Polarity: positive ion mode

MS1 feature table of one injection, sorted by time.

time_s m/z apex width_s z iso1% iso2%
1101 127.973 4.1e0 2 - - -
1102 126.969 1.0e1 7 - - -
1102 410.805 5.1e0 3 - - -
1103 408.791 2.8e1 5 - - -
1103 149.027 3.0e0 5 - - -
1103 137.967 8.3e0 6 - - -
1103 234.856 4.1e0 4 - - -
1104 154.987 3.4e1 6 - - -
1104 363.797 1.5e1 3 - - -
1104 100.014 3.0e0 2 - - -
1104 185.988 9.1e0 5 - - -
1104 100.507 7.1e0 7 - - -
1104 183.982 6.1e0 5 - - -
1104 394.793 2.0e0 4 - - -
1105 115.964 1.9e1 4 - - -
1105 131.973 1.1e1 4 - - -
1105 260.880 9.1e0 4 - - -
1105 100.512 6.1e0 7 - - -
1105 131.930 3.0e0 3 - - -
1105 199.997 2.0e0 5 - - -
1106 263.867 2.3e1 4 - - -
1106 310.849 7.1e0 4 - - -
1106 141.895 3.0e0 6 - - -
1106 113.923 3.0e0 5 - - -
1107 101.965 6.1e0 7 - - -
1107 146.944 1.1e1 7 - - -
1107 155.973 5.1e0 4 - - -
1107 305.902 5.1e0 5 - - -
1107 102.010 4.1e0 8 - - -
1108 100.933 7.1e0 3 - - -
1108 509.726 4.1e0 4 - - -
1108 163.943 1.1e1 7 - - -
1108 318.807 3.7e0 3 - - -
1108 124.961 3.0e0 4 - - -
1109 143.966 3.6e1 8 - - -
1109 145.931 2.5e1 3 - - -
1109 156.970 1.1e1 4 - - -
1109 160.971 5.8e0 2 - - -
1109 130.003 4.1e0 7 - - -
1110 187.965 5.1e0 3 - - -
1110 151.957 4.1e0 5 - - -
1110 112.015 3.1e0 9 - - -
1110 116.980 2.0e0 5 - - -
1111 142.712 2.0e0 5 - - -
1111 107.953 1.4e1 12 - - -
1111 253.867 5.1e0 4 - - -
1111 116.950 4.1e0 5 - - -
1112 477.683 2.0e0 4 - - -
1112 138.980 3.0e0 3 - - -
1113 126.963 1.2e1 3 - - -
1113 112.967 1.2e1 4 - - -
1113 392.821 3.0e0 4 - - -
1113 141.003 7.1e0 4 - - -
1113 454.768 3.0e0 4 - - -
1114 111.027 1.1e1 5 - - -
1114 294.868 4.1e0 6 - - -
1114 100.513 3.0e0 2 - - -
1114 183.990 5.1e0 4 - - -
1114 391.804 2.0e0 3 - - -
1115 263.873 2.1e1 11 - - -
1115 154.971 1.6e1 4 - - -
1115 111.973 1.5e1 3 - - -
1115 108.968 3.0e0 6 - - -
1115 143.963 3.5e1 7 - - -
1115 275.892 8.1e0 3 - - -
1115 139.026 5.1e0 3 - - -
1116 100.933 9.4e0 2 - - -
1116 131.982 6.1e0 6 - - -
1116 100.508 4.1e0 5 - - -
1116 363.805 8.1e0 6 - - -
1117 182.983 2.7e1 5 - - -
1117 153.955 3.0e0 7 - - -
1118 186.002 7.1e0 3 - - -
1118 101.966 5.1e0 5 - - -
1118 144.954 5.1e0 4 - - -
1119 146.941 2.3e1 15 - - -
1119 512.821 5.1e0 4 - - -
1119 102.014 3.0e0 5 - - -
1119 137.969 1.0e1 6 - - -
1119 147.954 5.1e0 5 - - -
1120 246.869 2.8e1 9 - - -
1120 291.869 6.1e0 5 - - -
1120 105.969 3.0e0 6 - - -
1121 163.946 1.4e1 4 - - -
1121 453.791 1.0e1 5 - - -
1121 126.966 6.1e0 5 - - -
1122 142.962 3.1e1 7 - - -
1122 102.091 7.1e0 3 - - -
1122 101.964 5.9e0 5 - - -
1123 107.949 1.4e1 4 - - -
1123 135.948 2.3e1 2 - - -
1124 146.938 1.8e1 14 - - -
1124 144.960 4.1e0 4 - - -
1124 142.782 3.0e0 7 - - -
1125 140.956 8.1e0 6 - - -
1125 271.894 5.1e0 6 - - -
1125 156.972 9.9e0 6 - - -
1126 139.967 2.8e1 8 - - -
1129 124.959 4.1e0 4 - - -
1129 111.034 3.0e0 5 - - -
1130 142.966 2.7e1 10 - - -
1131 101.974 3.0e0 5 - - -
1132 303.886 8.9e0 5 - - -
1133 111.025 4.1e0 6 - - -
1133 155.005 7.3e0 5 - - -
1134 100.936 1.1e1 6 - - -
1134 156.967 7.9e0 5 - - -
1135 263.868 1.4e1 5 - - -
1136 163.943 2.1e1 4 - - -
1136 115.945 4.1e0 5 - - -
1137 281.053 8.1e0 4 - - -
1137 140.993 8.0e0 5 - - -
1137 275.895 4.1e0 5 - - -
1137 147.947 3.0e0 4 - - -
1138 102.090 7.1e0 3 - - -
1139 169.982 3.0e0 4 - - -
1139 139.967 2.6e1 12 - - -
1140 235.868 8.1e0 7 - - -
1141 139.024 8.1e0 5 - - -
1141 106.994 5.1e0 4 - - -
1141 186.960 2.9e1 6 - - -
1141 108.959 5.1e0 3 - - -
1142 115.948 5.1e0 4 - - -
1142 116.951 4.1e0 5 - - -
1143 111.970 6.1e0 4 - - -
1143 107.954 2.4e1 11 - - -
1143 297.097 3.0e0 5 - - -
1144 258.892 2.6e1 4 - - -
1144 129.047 2.0e0 7 - - -
1145 142.967 1.8e1 4 - - -
1145 116.951 4.1e0 5 - - -
1145 100.932 8.1e0 6 - - -
1146 145.966 1.3e1 4 - - -
1146 154.967 1.3e1 7 - - -
1147 112.956 3.0e0 4 - - -
1147 176.980 3.0e0 3 - - -
1148 133.954 3.0e0 4 - - -
1149 118.945 3.4e1 15 - - -
1150 106.995 6.1e0 3 - - -
1150 117.938 3.7e1 44 - - -
1150 146.940 1.7e1 3 - - -
1151 139.026 6.1e0 6 - - -
1151 218.865 4.1e0 5 - - -
1151 142.962 1.9e1 6 - - -
1152 195.915 8.9e0 5 - - -
1152 163.944 1.8e1 7 - - -
1152 236.942 7.1e0 4 - - -
1153 186.957 2.2e1 4 - - -
1153 112.961 6.1e0 7 - - -
1154 111.027 4.1e0 5 - - -
1154 135.948 3.0e1 6 - - -
1154 140.966 6.1e0 4 - - -
1155 130.970 2.8e1 15 - - -
1155 100.934 8.1e0 10 - - -
1155 471.801 4.3e0 7 - - -
1155 186.010 4.1e0 4 - - -
1156 184.987 9.4e0 8 - - -
1156 185.982 4.1e0 4 - - -
1156 143.964 2.4e1 3 - - -
1156 263.870 1.0e1 3 - - -
1158 163.940 1.6e1 4 - - -
1158 142.967 1.7e1 7 - - -
1159 101.969 1.0e1 6 - - -
1160 141.002 6.1e0 4 - - -
1160 129.947 4.1e0 5 - - -
1161 143.963 2.7e1 4 - - -
1162 125.988 3.0e0 4 - - -
1162 135.950 3.1e1 8 - - -
1162 186.958 3.0e1 6 - - -
1162 182.972 1.0e1 5 - - -
1162 111.031 4.5e0 3 - - -
1163 118.942 2.6e1 7 - - -
1163 163.944 1.7e1 3 - - -
1164 146.929 8.1e0 5 - - -
1164 147.936 3.0e0 3 - - -
1165 142.963 1.4e1 3 - - -
1165 102.016 6.5e0 3 - - -
1165 143.959 2.4e1 5 - - -
1167 102.098 5.1e0 4 - - -
